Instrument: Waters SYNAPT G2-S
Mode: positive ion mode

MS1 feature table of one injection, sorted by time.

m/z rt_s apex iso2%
815.576 787 5.0e3 -
522.594 787 3.2e3 -
325.211 787 1.9e3 -
703.554 787 1.5e3 -
720.571 787 1.2e3 -
731.525 787 8.6e2 -
181.108 787 7.5e2 -
786.583 787 7.3e2 -
762.576 787 6.5e2 -
730.562 787 6.2e2 -
843.595 787 4.9e2 -
441.295 789 1.1e3 -
721.574 789 1.1e3 -
805.552 789 8.5e2 -
724.615 789 8.5e2 -
822.675 789 6.6e2 -
901.691 789 5.8e2 -
269.098 791 3.6e4 4
241.067 791 1.0e3 -
795.649 791 8.9e2 -
817.562 791 8.3e2 -
801.553 791 6.9e2 -
489.207 791 6.9e2 -
643.516 791 6.8e2 -
761.577 791 5.2e2 -
184.034 791 5.1e2 -
668.615 795 2.4e3 -
523.395 795 1.0e3 -
139.098 795 7.6e2 -
617.508 795 6.3e2 -
83.061 795 6.2e2 -
957.689 795 6.2e2 -
638.604 797 2.9e3 -
413.264 797 1.5e3 -
913.639 797 1.0e3 -
953.646 797 9.4e2 -
956.664 797 9.0e2 -
720.537 797 6.4e2 -
828.583 797 5.6e2 -
927.625 797 4.9e2 -
